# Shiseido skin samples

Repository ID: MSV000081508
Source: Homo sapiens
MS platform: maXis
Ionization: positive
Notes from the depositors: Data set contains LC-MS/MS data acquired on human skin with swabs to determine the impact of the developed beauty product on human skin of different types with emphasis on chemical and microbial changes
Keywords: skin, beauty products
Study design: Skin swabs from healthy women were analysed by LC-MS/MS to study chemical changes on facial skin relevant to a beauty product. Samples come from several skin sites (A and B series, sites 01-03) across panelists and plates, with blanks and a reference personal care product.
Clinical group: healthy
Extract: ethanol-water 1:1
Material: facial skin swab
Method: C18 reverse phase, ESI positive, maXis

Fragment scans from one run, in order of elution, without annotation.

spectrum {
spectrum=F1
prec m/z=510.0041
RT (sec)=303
103.077   46
133.123   21
246.136   22
247.073   23
248.915   21
271.161   21
321.928   49
383.114   25
420.268   26
423.793   22
428.870   23
454.911   22
485.798   24
488.272   27
495.813   25
498.490   66
498.986   22
504.136   22
506.816   22
507.499   100
507.981   26
508.009   28
}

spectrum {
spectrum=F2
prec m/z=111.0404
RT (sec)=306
88.023   100
89.021   16
91.026   22
97.031   95
}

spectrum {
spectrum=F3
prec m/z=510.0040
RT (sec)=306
89.059   15
103.074   16
133.089   21
247.085   17
249.189   16
271.151   17
285.163   17
297.916   19
315.885   17
404.237   23
440.162   22
450.703   18
457.318   16
460.820   19
480.478   15
485.151   19
493.842   19
498.495   36
499.391   18
504.325   18
507.491   100
507.999   29
}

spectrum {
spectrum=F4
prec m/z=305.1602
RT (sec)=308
194.908   61
209.082   48
212.068   79
226.122   55
228.890   61
268.924   100
270.872   60
270.898   73
288.896   54
292.072   59
294.893   17
296.928   14
303.198   88
303.232   46
}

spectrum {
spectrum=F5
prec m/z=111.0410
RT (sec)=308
79.018   26
88.022   47
94.112   4
97.029   100
98.991   23
}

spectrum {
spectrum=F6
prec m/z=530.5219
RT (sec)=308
117.089   45
147.104   33
150.097   31
226.898   50
249.168   31
262.919   46
280.932   28
297.684   37
316.009   40
418.825   34
428.846   36
441.330   33
443.830   31
450.309   39
480.476   33
482.798   49
485.663   30
499.144   37
507.506   100
516.507   55
519.015   37
528.291   47
}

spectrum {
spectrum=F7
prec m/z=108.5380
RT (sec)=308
88.020   54
88.955   6
89.961   15
90.949   48
100.033   100
100.104   17
}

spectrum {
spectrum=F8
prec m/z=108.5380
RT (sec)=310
79.016   69
80.022   71
88.022   50
89.962   100
97.031   95
98.007   64
100.030   59
}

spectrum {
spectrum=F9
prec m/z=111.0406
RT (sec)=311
74.975   91
79.017   80
87.067   36
88.068   100
91.128   16
96.045   95
99.015   88
}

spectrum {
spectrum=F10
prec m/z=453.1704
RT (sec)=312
93.080   3
160.110   2
171.023   4
189.111   3
217.081   3
219.058   3
273.117   3
340.810   3
374.854   5
379.965   4
390.029   5
396.849   5
421.954   4
432.870   4
432.972   2
433.832   3
434.132   2
443.013   4
444.808   3
448.853   3
451.273   3
453.167   100
}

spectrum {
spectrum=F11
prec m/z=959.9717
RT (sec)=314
325.128   10
531.316   9
622.299   6
673.703   9
774.002   7
777.922   13
779.775   8
781.003   9
829.731   11
838.127   6
852.681   10
869.119   8
873.649   6
877.409   6
890.189   6
914.650   6
930.118   7
930.998   6
956.552   13
957.496   10
957.749   7
959.964   100
}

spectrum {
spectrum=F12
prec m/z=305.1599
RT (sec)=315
163.023   4
177.124   6
213.900   2
233.077   6
253.905   5
285.289   6
288.935   7
303.196   3
303.310   16
305.157   100
}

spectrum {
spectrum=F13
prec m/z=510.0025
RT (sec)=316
177.983   15
181.071   10
227.120   14
250.903   12
260.095   18
277.221   12
290.097   12
292.899   11
336.771   10
346.972   11
353.125   12
367.101   14
443.961   11
451.491   18
498.500   45
499.005   12
499.141   16
504.841   12
507.286   10
507.497   100
507.844   15
507.999   15
}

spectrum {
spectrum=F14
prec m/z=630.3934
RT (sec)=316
103.077   6
147.101   5
190.148   3
202.113   4
213.143   3
247.152   3
324.384   4
331.378   5
335.349   5
360.019   3
406.868   4
467.824   3
508.553   4
518.786   3
526.168   4
565.701   3
577.365   4
581.797   4
627.382   6
627.869   4
627.917   3
630.389   100
}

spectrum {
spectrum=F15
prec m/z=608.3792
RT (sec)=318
87.044   11
161.122   8
224.130   7
297.195   14
310.905   7
327.168   7
355.210   7
356.245   9
358.367   7
365.162   7
389.233   12
430.840   7
458.826   9
468.833   9
521.282   10
522.164   8
553.391   13
568.788   7
605.878   22
606.367   10
606.406   10
608.375   100
}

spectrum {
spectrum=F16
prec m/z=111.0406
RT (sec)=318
79.018   15
82.021   21
88.023   100
97.029   15
99.012   11
}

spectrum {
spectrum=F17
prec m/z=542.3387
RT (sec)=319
117.091   11
221.133   9
223.159   8
273.100   7
294.367   11
303.865   13
314.833   11
317.958   8
352.874   8
369.885   9
401.289   9
428.837   8
429.840   8
446.862   12
448.818   8
498.991   9
499.140   8
505.447   10
512.779   13
528.549   8
539.819   9
542.337   100
}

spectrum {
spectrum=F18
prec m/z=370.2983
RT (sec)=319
176.934   81
177.018   63
185.059   40
193.949   48
222.961   52
254.876   52
262.830   62
268.266   61
275.864   39
294.851   51
304.879   63
311.903   43
314.850   41
330.108   65
332.991   65
339.887   52
342.867   58
347.897   59
349.917   52
353.135   100
353.289   41
357.869   38
}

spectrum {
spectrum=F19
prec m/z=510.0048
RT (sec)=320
87.051   13
103.070   15
228.912   13
304.912   13
332.112   16
337.270   13
344.662   16
364.775   19
368.994   13
405.479   16
410.767   13
431.937   18
446.774   17
466.453   14
475.250   18
490.800   19
498.491   80
499.000   16
504.061   14
507.281   32
507.502   100
507.989   14
}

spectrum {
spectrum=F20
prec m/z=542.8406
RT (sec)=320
104.084   34
117.092   42
131.111   33
143.110   24
182.095   41
272.879   33
341.860   28
344.868   31
377.877   35
380.839   33
385.859   33
398.852   31
421.239   24
430.501   42
433.942   28
458.809   44
507.999   30
522.797   40
539.826   32
541.271   26
541.313   38
542.834   100
}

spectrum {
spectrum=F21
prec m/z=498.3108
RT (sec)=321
145.097   13
230.159   16
233.065   13
239.894   13
267.170   16
280.924   17
293.186   15
299.186   15
312.965   17
371.227   18
387.248   19
388.809   13
442.828   13
449.150   14
465.809   12
479.816   13
484.296   19
485.482   15
488.967   14
491.835   17
495.798   29
498.316   100
}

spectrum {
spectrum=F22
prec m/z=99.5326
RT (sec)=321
79.018   38
88.024   100
91.030   29
97.030   79
}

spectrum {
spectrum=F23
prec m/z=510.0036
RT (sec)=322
101.064   15
114.062   18
133.089   26
161.136   15
248.915   15
249.928   14
266.888   17
288.002   14
342.893   23
382.777   24
387.788   13
394.868   13
395.487   19
417.257   18
446.226   13
453.957   25
498.501   52
498.993   18
499.946   19
504.828   16
506.827   22
507.491   100
}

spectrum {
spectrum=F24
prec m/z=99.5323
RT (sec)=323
79.020   24
79.070   20
88.008   20
88.023   100
88.072   23
97.016   19
97.033   69
}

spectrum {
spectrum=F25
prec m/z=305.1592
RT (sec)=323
115.968   1
131.086   5
143.084   4
212.841   4
212.863   4
233.072   4
245.129   4
266.953   4
269.235   4
272.889   3
286.926   4
305.159   100
}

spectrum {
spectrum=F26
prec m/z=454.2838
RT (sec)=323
103.076   31
139.049   26
147.101   35
161.114   24
194.918   25
220.877   26
280.942   41
290.202   28
294.362   34
307.119   24
311.375   28
322.837   25
331.364   29
343.796   29
348.876   30
386.785   27
422.837   33
425.353   35
443.950   29
444.032   37
451.776   32
454.289   100
}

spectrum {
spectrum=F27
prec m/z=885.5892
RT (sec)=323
291.108   14
311.135   28
332.851   9
354.186   10
445.284   13
464.753   10
477.234   12
518.325   10
531.758   10
570.980   9
597.084   12
614.477   13
626.709   9
653.039   10
709.279   9
711.353   11
728.675   10
742.731   10
791.423   14
844.978   11
861.909   9
885.580   100
}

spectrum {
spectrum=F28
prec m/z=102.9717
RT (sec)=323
84.962   100
84.979   22
88.025   25
97.025   28
}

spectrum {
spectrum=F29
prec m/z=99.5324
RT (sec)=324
79.019   68
81.015   12
82.018   15
88.025   100
97.029   66
}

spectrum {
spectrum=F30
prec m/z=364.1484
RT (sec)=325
154.929   8
172.941   23
190.952   16
202.106   10
208.960   16
210.890   14
214.909   8
243.149   8
279.189   9
279.920   10
290.844   7
306.901   9
326.124   9
326.887   15
341.132   45
342.139   9
343.135   17
344.334   8
344.879   27
345.124   14
359.052   8
359.143   100
}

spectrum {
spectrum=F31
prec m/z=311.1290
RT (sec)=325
100.128   5
142.940   29
155.084   7
160.948   11
161.129   5
181.125   3
217.962   6
218.112   6
227.076   5
233.938   5
245.066   6
249.101   6
251.203   6
258.896   5
261.871   5
272.886   8
292.910   8
299.918   5
301.088   4
302.889   3
309.139   9
311.128   100
}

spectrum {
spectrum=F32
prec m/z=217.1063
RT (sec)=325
105.034   7
160.988   7
181.985   6
195.057   2
197.011   6
199.992   7
215.020   14
217.104   100
}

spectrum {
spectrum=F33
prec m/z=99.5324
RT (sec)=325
79.018   23
88.024   100
97.029   18
}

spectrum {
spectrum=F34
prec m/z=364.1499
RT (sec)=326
99.109   17
138.916   13
190.953   35
190.985   15
192.881   18
210.888   25
215.015   16
216.089   13
223.071   14
270.873   16
272.840   14
290.846   21
321.130   17
323.120   26
326.869   13
339.869   16
341.131   74
344.895   17
345.123   14
359.138   100
361.162   20
362.140   17
}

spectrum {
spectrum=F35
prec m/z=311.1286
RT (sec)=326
111.115   15
142.846   5
142.940   19
190.120   11
214.013   14
227.071   15
229.121   14
231.945   12
255.871   2
264.879   10
269.146   8
276.901   15
281.091   9
287.927   10
302.027   10
311.126   100
}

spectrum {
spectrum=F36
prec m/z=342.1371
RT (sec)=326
95.085   23
136.924   73
154.935   49
156.968   17
172.944   35
174.975   16
190.954   94
192.946   15
208.965   64
228.907   18
242.981   23
243.865   26
262.172   16
264.240   17
268.257   17
275.145   15
303.190   16
305.109   30
323.115   100
326.914   16
340.361   29
342.138   47
}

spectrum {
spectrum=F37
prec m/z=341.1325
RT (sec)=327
136.918   12
154.936   24
156.930   8
172.943   23
190.956   39
208.964   15
209.172   4
221.140   5
226.155   5
247.921   6
262.169   4
262.259   4
268.266   6
281.267   5
290.894   4
305.106   9
323.124   6
324.123   8
326.868   4
331.877   4
339.252   5
341.131   100
}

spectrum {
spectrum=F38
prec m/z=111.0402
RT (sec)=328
79.020   54
88.023   100
91.027   48
}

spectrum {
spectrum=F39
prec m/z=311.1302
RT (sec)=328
142.942   7
214.921   7
232.932   8
236.912   3
257.886   8
258.898   10
273.839   5
273.899   9
276.910   11
283.897   12
287.116   5
287.930   7
289.169   6
291.910   10
292.923   12
293.224   6
300.902   11
302.925   14
303.184   8
307.954   7
309.205   13
311.126   100
}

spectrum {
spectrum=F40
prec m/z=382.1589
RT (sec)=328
190.959   33
214.968   33
217.230   30
261.176   35
276.855   43
284.873   71
313.205   38
341.130   88
343.134   29
344.128   28
347.110   25
347.293   29
359.141   100
359.378   24
363.165   27
364.149   32
365.157   24
369.866   35
371.009   27
376.949   29
377.146   53
382.160   84
}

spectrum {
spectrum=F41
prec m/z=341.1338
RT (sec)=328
85.101   7
99.046   7
136.926   17
167.070   8
172.939   8
190.955   33
208.967   13
229.123   8
263.159   7
266.001   7
268.265   12
269.922   8
291.910   8
295.869   9
305.108   9
321.894   9
326.309   8
331.707   12
332.391   9
339.252   22
339.281   10
341.130   100
}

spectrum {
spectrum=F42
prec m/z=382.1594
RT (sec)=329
155.103   24
305.837   33
323.124   19
332.891   34
335.189   24
338.195   16
341.126   48
341.232   17
343.121   20
351.866   32
353.891   28
359.155   36
359.247   31
363.212   21
364.155   19
364.184   21
364.318   21
377.140   26
378.892   35
379.389   23
380.153   15
382.155   100
}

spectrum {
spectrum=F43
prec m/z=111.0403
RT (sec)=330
74.974   11
79.017   26
88.024   100
91.929   10
92.986   11
96.003   12
97.028   59
99.016   13
100.033   15
}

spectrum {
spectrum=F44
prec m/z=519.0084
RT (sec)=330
235.117   18
244.167   15
263.089   15
271.933   15
275.127   22
280.167   16
350.970   16
385.199   21
411.948   30
455.290   15
458.494   24
464.267   32
465.827   20
473.295   18
481.091   19
498.490   33
499.078   15
499.340   17
503.132   18
504.806   18
507.498   100
519.006   23
}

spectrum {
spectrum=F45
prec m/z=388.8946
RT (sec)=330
99.043   17
233.898   19
244.983   16
274.893   18
284.159   15
296.841   16
299.898   14
305.826   16
314.850   17
316.846   25
334.861   16
336.883   18
349.859   15
350.877   27
352.870   17
354.895   17
357.860   17
369.277   15
370.892   19
372.885   19
386.882   35
388.896   100
}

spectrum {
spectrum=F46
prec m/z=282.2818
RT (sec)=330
107.086   34
166.933   74
185.111   9
206.909   46
207.878   39
216.888   31
222.919   30
229.061   52
233.071   47
239.933   78
250.100   45
254.890   35
260.918   37
265.211   23
269.920   44
282.285   100
}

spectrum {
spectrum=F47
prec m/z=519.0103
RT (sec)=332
218.003   20
218.096   18
247.931   28
264.036   17
295.898   15
355.136   19
404.493   19
413.179   15
420.859   16
422.842   18
431.263   25
433.782   17
442.484   18
444.162   15
459.709   21
466.816   22
474.969   19
479.493   20
480.263   16
498.506   72
507.494   100
516.510   30
}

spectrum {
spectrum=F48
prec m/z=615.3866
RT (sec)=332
134.128   28
161.121   23
203.148   26
211.120   30
223.185   27
297.335   23
319.039   31
321.125   25
333.892   30
351.396   30
396.031   39
432.849   35
434.847   26
451.719   24
459.417   23
532.250   24
552.995   36
567.830   31
578.730   27
590.294   27
596.005   30
615.386   100
}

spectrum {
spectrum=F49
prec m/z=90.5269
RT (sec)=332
79.020   84
88.025   100
}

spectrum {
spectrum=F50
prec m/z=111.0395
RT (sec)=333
87.004   40
88.023   100
102.038   70
106.036   62
}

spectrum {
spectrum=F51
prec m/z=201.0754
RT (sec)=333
137.961   6
164.924   9
166.960   10
182.930   17
186.087   3
189.100   13
191.948   21
194.902   15
198.101   10
201.073   100
}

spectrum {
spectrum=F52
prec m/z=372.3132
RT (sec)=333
85.029   5
109.100   6
144.103   7
193.053   4
212.206   5
213.961   8
250.151   4
269.263   6
313.249   6
328.931   5
334.241   4
335.870   6
340.380   7
341.172   4
343.894   5
347.863   6
354.283   8
356.320   4
357.903   7
362.878   6
370.206   5
372.311   100
}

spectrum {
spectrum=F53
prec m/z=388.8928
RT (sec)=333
147.115   21
160.082   24
217.141   21
259.114   17
310.912   28
314.856   26
317.883   17
326.904   18
327.881   20
329.884   34
332.856   30
338.884   18
353.170   19
355.127   23
365.203   21
368.882   47
370.274   26
370.888   28
386.227   18
387.203   18
387.300   20
388.891   100
}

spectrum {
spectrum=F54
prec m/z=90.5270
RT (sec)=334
79.019   15
82.013   12
88.023   100
88.056   14
}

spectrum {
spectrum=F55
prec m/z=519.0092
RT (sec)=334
103.076   20
283.897   19
293.902   20
372.146   22
393.207   18
406.765   22
440.143   20
453.292   19
475.297   21
480.493   23
493.290   16
498.496   72
498.661   18
499.484   17
507.500   100
508.003   23
510.004   20
511.508   21
517.004   18
517.100   17
517.295   33
517.338   17
}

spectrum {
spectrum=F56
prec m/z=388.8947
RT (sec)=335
123.108   19
141.057   23
159.076   28
222.001   29
238.879   20
256.002   20
274.898   42
282.913   19
313.730   21
315.854   17
316.852   33
332.872   31
334.861   20
340.377   19
350.872   18
359.871   20
360.867   17
369.896   20
370.878   100
386.895   27
387.245   41
388.892   84
}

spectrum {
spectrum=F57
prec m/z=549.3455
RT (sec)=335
103.078   19
107.077   18
222.143   13
240.105   18
246.979   12
273.041   12
283.152   19
325.896   13
338.996   12
360.870   15
366.877   12
374.834   12
387.239   21
394.116   12
460.139   16
493.694   14
502.308   15
512.305   14
535.812   13
546.329   15
547.365   32
549.347   100
}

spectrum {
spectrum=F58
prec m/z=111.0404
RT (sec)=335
79.021   77
87.003   96
88.025   100
90.009   53
90.918   16
97.032   65
99.012   49
100.033   90
}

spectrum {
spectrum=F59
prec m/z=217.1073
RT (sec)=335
116.001   7
160.112   13
163.939   6
176.081   9
178.111   1
184.120   7
185.046   10
196.107   9
203.060   13
204.949   7
205.127   2
208.930   10
209.067   5
217.104   100
}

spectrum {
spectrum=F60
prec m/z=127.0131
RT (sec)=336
84.961   100
89.967   8
106.998   37
120.979   41
}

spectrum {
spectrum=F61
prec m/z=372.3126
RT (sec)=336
116.069   11
162.021   58
171.025   13
173.046   14
196.959   19
203.040   14
277.059   11
277.171   11
287.116   14
296.204   11
317.207   14
323.850   21
327.154   11
330.843   13
330.909   18
338.309   14
348.894   12
355.882   21
356.889   19
365.226   16
370.268   12
372.311   100
}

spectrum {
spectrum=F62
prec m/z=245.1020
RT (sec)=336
84.963   6
144.084   10
189.120   13
213.913   12
214.929   12
233.122   11
245.099   100
}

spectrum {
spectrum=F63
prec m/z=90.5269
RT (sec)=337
79.016   40
81.520   23
88.024   100
88.527   31
}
